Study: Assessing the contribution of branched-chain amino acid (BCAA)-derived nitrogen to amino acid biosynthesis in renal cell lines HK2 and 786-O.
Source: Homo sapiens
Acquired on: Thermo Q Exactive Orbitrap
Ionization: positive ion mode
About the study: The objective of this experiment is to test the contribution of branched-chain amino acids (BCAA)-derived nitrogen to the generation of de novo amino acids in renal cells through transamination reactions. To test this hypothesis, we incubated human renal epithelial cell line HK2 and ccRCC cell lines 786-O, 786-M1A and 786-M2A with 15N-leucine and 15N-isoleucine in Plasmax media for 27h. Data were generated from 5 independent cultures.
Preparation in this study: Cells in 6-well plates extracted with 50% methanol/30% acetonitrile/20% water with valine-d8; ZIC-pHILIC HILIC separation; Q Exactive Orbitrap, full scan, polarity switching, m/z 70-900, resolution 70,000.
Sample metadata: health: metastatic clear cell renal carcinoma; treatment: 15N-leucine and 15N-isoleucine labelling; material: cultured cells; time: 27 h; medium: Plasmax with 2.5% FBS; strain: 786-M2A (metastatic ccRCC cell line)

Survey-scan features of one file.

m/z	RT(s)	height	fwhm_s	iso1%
98.984	26	5.8e5	25	-
98.984	43	6.2e5	21	-
235.912	60	1.0e6	101	8
139.050	60	9.1e4	35	-
98.984	69	5.9e5	15	-
237.911	75	2.3e5	79	-
193.094	79	2.4e5	5	-
275.103	79	1.6e5	8	-
216.066	80	6.1e5	6	-
250.050	80	5.5e5	6	-
212.084	80	1.1e5	74	-
339.288	82	7.6e5	8	30
475.296	82	3.6e5	6	-
385.273	82	2.7e5	6	-
577.517	82	1.6e5	8	-
627.533	83	3.4e5	8	40
679.415	83	3.1e5	5	-
603.533	83	3.0e5	6	-
629.549	83	2.3e5	6	-
460.293	83	1.9e5	5	-
605.549	83	1.8e5	5	-
625.517	83	1.2e5	5	-
703.543	84	2.5e5	5	-
684.200	84	2.5e5	6	-
299.257	84	2.1e5	6	-
702.211	86	9.1e5	8	67
706.451	86	8.3e5	9	36
663.451	86	7.4e5	8	63
703.211	86	6.5e5	8	73
610.182	86	6.0e5	10	52
704.439	86	4.3e5	9	64
728.555	86	3.9e5	12	-
722.511	86	3.9e5	8	-
638.402	86	3.5e5	9	-
429.239	86	3.3e5	5	-
540.372	86	2.8e5	10	-
746.481	86	2.7e5	6	-
430.378	86	2.5e5	23	-
673.456	86	2.4e5	8	-
716.520	87	1.1e6	13	44
653.425	87	1.1e6	8	59
742.535	87	1.1e6	13	44
422.325	87	1.0e6	12	-
167.034	87	9.1e5	10	-
121.028	87	8.9e5	9	-
452.321	87	8.2e5	9	-
618.398	87	8.2e5	10	38
482.404	87	6.6e5	13	29
698.464	87	6.5e5	9	46
113.132	87	6.3e5	9	-
449.336	87	5.5e5	14	-
689.454	87	5.5e5	5	-
445.119	87	5.1e5	8	-
261.148	87	4.6e5	10	-
424.253	87	4.3e5	13	-
733.482	87	4.2e5	8	94
468.315	87	4.2e5	8	-
645.429	87	3.9e5	6	-
512.341	87	3.8e5	8	-
490.387	87	3.4e5	9	-
625.393	87	3.4e5	5	-
454.291	87	3.3e5	46	-
468.388	87	3.0e5	36	-
450.340	87	3.0e5	6	-
700.484	87	2.9e5	8	-
612.160	87	2.9e5	6	-
97.820	87	2.9e5	9	-
738.539	87	2.9e5	14	-
672.448	87	2.8e5	8	-
332.119	87	2.7e5	8	-
700.525	87	1.8e5	8	-
631.412	88	1.1e6	8	49
223.063	88	1.1e6	9	-
678.505	88	1.1e6	10	-
297.082	88	9.8e5	9	-
741.477	88	9.8e5	8	93
328.211	88	9.3e5	9	-
392.185	88	8.7e5	10	39
742.571	88	8.1e5	10	49
408.294	88	8.0e5	12	-
609.399	88	7.8e5	8	73
742.490	88	7.5e5	8	46
482.368	88	7.4e5	10	-
184.073	88	7.0e5	12	-
587.386	88	6.9e5	8	74
364.268	88	6.4e5	10	-
565.373	88	6.0e5	8	-
526.394	88	5.3e5	10	-
81.506	88	5.2e5	10	-
394.351	88	5.0e5	18	-
81.504	88	4.8e5	10	-
692.555	88	4.6e5	6	-
667.442	88	4.4e5	6	72
436.341	88	4.4e5	14	-
466.373	88	4.3e5	9	-
429.372	88	4.2e5	19	-
654.440	88	4.1e5	10	-
570.455	88	3.7e5	14	-
422.310	88	3.7e5	9	-
81.170	88	3.7e5	9	-
660.415	88	3.5e5	5	-
711.969	88	3.5e5	6	-
661.421	88	3.4e5	8	-
406.352	88	3.4e5	7	-
616.390	88	3.2e5	6	-
669.421	88	3.2e5	6	-
610.415	88	3.1e5	7	-
466.336	88	3.0e5	5	-
436.325	88	3.0e5	8	-
543.360	88	2.9e5	8	-
683.435	88	2.8e5	6	-
690.504	88	2.8e5	13	-
594.375	88	2.7e5	13	-
496.419	88	2.4e5	12	-
584.399	88	2.2e5	8	-
712.525	88	1.9e5	6	-
227.200	89	9.0e5	12	-
702.504	89	8.9e5	12	52
406.137	89	6.6e5	9	-
311.185	89	6.2e5	7	-
422.346	89	5.6e5	8	-
692.520	89	5.5e5	13	-
378.320	89	5.3e5	12	-
333.262	89	5.2e5	10	-
740.519	89	4.4e5	16	-
714.539	89	4.3e5	10	-
680.520	89	4.0e5	6	-
378.284	89	3.7e5	8	-
710.530	89	3.5e5	8	-
391.249	89	3.5e5	10	-
81.169	89	3.4e5	9	-
375.158	89	3.4e5	8	-
740.555	89	3.2e5	12	-
319.174	89	3.1e5	6	-
662.437	89	2.8e5	6	-
749.473	89	2.8e5	8	-
614.482	89	2.8e5	10	-
510.399	89	2.7e5	8	-
246.152	89	2.6e5	7	-
614.445	89	2.4e5	6	-
464.373	89	2.3e5	10	-
521.347	89	2.1e5	6	-
623.414	89	2.0e5	9	-
306.263	89	2.0e5	8	-
450.378	89	1.9e5	6	-
272.185	91	9.0e5	9	-
690.540	91	6.0e5	9	44
678.469	91	5.9e5	9	43
554.286	91	5.5e5	13	-
277.179	91	5.1e5	13	-
380.190	91	4.9e5	10	-
431.351	91	4.9e5	14	-
726.501	91	4.8e5	14	46
526.430	91	4.2e5	19	-
341.153	91	4.1e5	14	-
289.236	91	4.0e5	8	-
380.336	91	3.7e5	16	-
255.231	91	3.5e5	13	-
125.000	91	2.9e5	16	-
209.096	91	2.9e5	19	-
336.310	91	2.8e5	12	-
366.284	91	2.6e5	5	-
713.446	91	2.3e5	8	-
293.174	91	2.2e5	6	-
415.319	91	2.1e5	19	-
255.158	92	9.5e5	8	-
343.168	92	9.0e5	18	29
440.280	92	8.1e5	12	27
676.452	92	7.9e5	6	46
530.286	92	7.6e5	8	34
417.335	92	7.3e5	18	27
500.321	92	6.2e5	14	-
326.304	92	5.5e5	10	-
159.065	92	5.3e5	7	-
635.370	92	5.3e5	8	-
428.300	92	4.7e5	12	-
689.556	92	4.6e5	12	-
376.190	92	4.6e5	17	-
444.258	92	4.5e5	10	-
679.508	92	4.2e5	10	-
613.357	92	3.9e5	10	62
428.263	92	3.8e5	8	-
657.384	92	3.7e5	10	-
171.137	92	3.7e5	10	-
249.184	92	3.4e5	19	-
335.163	92	3.4e5	14	-
508.302	92	3.2e5	12	-
407.227	92	3.0e5	16	-
634.405	92	2.8e5	8	-
338.252	92	2.6e5	5	-
648.421	92	2.6e5	6	-
527.659	92	2.6e5	8	-
412.268	92	2.3e5	9	-
622.407	92	2.1e5	8	-
327.137	92	1.8e5	16	-
672.406	93	1.2e6	12	74
694.420	93	9.8e5	10	69
518.257	93	9.2e5	10	-
98.984	93	8.7e5	32	-
451.229	93	8.3e5	13	-
550.349	93	7.9e5	12	-
462.268	93	6.8e5	9	-
716.433	93	6.5e5	9	81
101.059	93	5.8e5	10	-
427.232	93	5.3e5	9	-
569.331	93	5.1e5	10	-
443.271	93	4.8e5	10	-
209.153	93	4.7e5	13	-
423.274	93	4.6e5	10	-
401.261	93	4.6e5	8	-
528.307	93	4.4e5	8	-
236.112	93	4.1e5	8	-
411.236	93	4.1e5	10	-
445.242	93	4.1e5	8	-
598.352	93	4.0e5	8	-
431.093	93	3.8e5	9	-
193.101	93	3.8e5	18	-
738.444	93	3.7e5	12	82
432.258	93	3.7e5	5	-
399.325	93	3.6e5	25	-
409.221	93	3.1e5	9	-
313.158	93	3.0e5	18	-
725.555	93	2.7e5	17	-
177.054	93	2.3e5	48	-
221.095	93	2.3e5	14	-
498.309	93	2.1e5	8	-
435.234	95	1.1e6	13	-
502.291	95	1.1e6	9	-
379.247	95	8.9e5	13	-
526.291	95	7.8e5	9	37
399.246	95	7.7e5	12	38
503.293	95	7.6e5	10	35
480.307	95	7.1e5	9	-
740.462	95	7.1e5	8	-
525.305	95	5.9e5	9	34
547.318	95	5.2e5	9	-
343.132	95	5.0e5	18	-
591.344	95	4.9e5	12	59
235.153	95	4.7e5	9	-
421.258	95	4.4e5	12	-
107.049	95	4.3e5	12	-
339.179	95	4.1e5	12	-
325.158	95	3.7e5	19	-
225.148	95	3.6e5	9	-
155.046	95	3.6e5	10	-
572.332	95	3.5e5	9	-
544.295	95	3.4e5	8	-
500.269	95	3.4e5	8	-
327.173	95	3.2e5	22	-
149.059	95	3.1e5	17	-
467.224	95	3.0e5	12	-
526.313	95	2.9e5	12	-
465.284	95	2.6e5	10	-
399.344	95	2.6e5	24	-
195.137	95	2.1e5	10	-
508.375	96	1.1e6	12	32
207.159	96	1.1e6	9	-
239.127	96	1.1e6	8	-
474.290	96	1.0e6	9	44
696.436	96	1.0e6	9	-
736.430	96	9.4e5	10	52
372.222	96	8.2e5	8	-
544.337	96	6.6e5	9	-
452.276	96	6.3e5	12	48
416.248	96	6.0e5	8	-
251.185	96	5.7e5	13	-
506.359	96	5.6e5	8	-
192.138	96	5.4e5	12	-
377.232	96	5.4e5	12	44
481.279	96	5.0e5	8	-
426.356	96	4.4e5	9	-
228.195	96	4.3e5	8	-
662.357	96	4.2e5	8	-
105.033	96	4.0e5	13	-
118.065	96	3.9e5	19	-
437.253	96	3.7e5	8	-
355.219	96	3.4e5	6	-
460.273	96	3.3e5	10	-
224.185	96	3.3e5	8	-
204.105	96	3.1e5	8	-
428.372	96	3.0e5	9	-
550.385	96	2.9e5	6	-
568.338	96	2.9e5	8	-
488.269	96	2.8e5	13	-
221.138	96	2.8e5	8	-
706.383	96	2.6e5	6	-
386.201	96	2.6e5	14	-
436.354	97	7.2e5	10	29
618.331	97	5.2e5	9	-
331.175	97	4.4e5	6	-
357.235	97	4.3e5	10	-
546.353	97	4.1e5	6	-
459.266	97	3.9e5	9	-
534.310	97	3.8e5	13	-
330.156	97	3.7e5	17	-
399.357	97	3.4e5	6	-
432.322	97	3.3e5	9	-
438.296	97	2.9e5	6	-
510.390	97	2.8e5	5	-
482.323	97	2.7e5	9	-
173.081	97	2.1e5	24	-
299.109	99	1.1e6	8	-
244.190	99	9.8e5	8	-
226.180	99	8.3e5	8	-
574.305	99	5.5e5	10	-
172.133	99	5.4e5	10	-
363.177	99	4.9e5	20	-
430.264	99	4.8e5	8	40
493.376	99	4.4e5	8	-
353.156	99	4.0e5	5	-
342.175	99	3.7e5	9	-
398.325	99	3.4e5	9	-
173.164	99	2.7e5	8	-
167.154	99	2.4e5	18	-
494.323	100	8.0e5	8	-
408.322	100	8.0e5	9	-
491.360	100	7.6e5	8	30
398.340	100	7.3e5	33	-
490.284	100	6.2e5	12	-
530.279	100	5.7e5	8	-
371.326	100	5.5e5	8	-
452.311	100	5.5e5	8	-
482.359	100	3.6e5	6	-
191.127	100	2.5e5	15	-
153.091	100	2.1e5	14	-
408.250	100	2.1e5	5	-
430.227	100	2.0e5	10	-
247.110	101	8.2e5	8	-
179.127	101	7.5e5	8	-
416.336	101	6.0e5	6	-
117.070	101	5.0e5	18	-
288.289	101	4.1e5	29	-
210.170	101	3.8e5	6	-
183.101	101	3.7e5	12	-
371.227	101	3.5e5	5	-
212.164	101	3.3e5	5	-
105.070	101	3.2e5	26	-
155.106	101	3.1e5	9	-
117.091	101	2.8e5	14	-
239.175	101	2.7e5	5	-
372.310	101	2.4e5	5	-
370.294	101	2.3e5	5	-
109.101	101	2.2e5	30	-
666.388	101	2.1e5	6	-
169.086	101	1.7e5	18	-
327.200	103	9.5e5	6	-
446.258	103	8.3e5	10	-
486.253	103	6.8e5	10	-
367.195	103	6.1e5	6	-
365.277	103	3.4e5	6	-
298.149	103	3.1e5	10	-
578.336	103	2.5e5	13	-
622.362	103	2.5e5	5	-
592.316	103	2.1e5	9	-
372.185	104	1.1e6	6	-
159.047	104	1.0e6	5	-
340.196	104	9.8e5	6	-
323.169	104	8.7e5	5	-
240.142	104	8.1e5	12	-
284.133	104	8.0e5	5	-
297.154	104	7.5e5	8	-
442.227	104	7.3e5	8	-
165.112	104	7.3e5	5	-
416.212	104	7.1e5	10	-
235.117	104	6.6e5	6	-
398.201	104	5.9e5	8	-
460.238	104	4.2e5	12	-
190.032	104	4.0e5	23	-
354.175	104	3.7e5	5	-
504.264	104	3.3e5	12	-
177.112	104	3.3e5	6	-
147.114	104	3.2e5	6	-
167.106	104	3.1e5	17	-
548.290	104	2.7e5	10	-
146.117	104	2.6e5	9	-
306.180	104	2.5e5	5	-
166.097	104	2.5e5	9	-
444.243	104	2.2e5	9	-
126.091	104	1.8e5	14	-
240.170	104	1.8e5	10	-
128.107	104	1.8e5	28	-
679.416	104	1.4e5	5	-
216.122	104	1.3e5	11	-
336.310	104	1.3e5	9	-
261.120	105	1.2e6	8	-
328.159	105	1.1e6	6	-
279.143	105	8.7e5	5	-
226.128	105	7.4e5	5	-
192.068	105	6.6e5	5	-
229.154	105	5.2e5	5	-
261.130	105	5.2e5	4	-
170.117	105	5.0e5	5	-
116.053	105	4.8e5	4	-
203.048	105	4.7e5	5	-
133.086	105	4.7e5	9	-
296.170	105	4.6e5	6	-
144.065	105	4.6e5	5	-
190.053	105	4.6e5	4	-
212.149	105	3.8e5	6	-
260.185	105	3.7e5	5	-
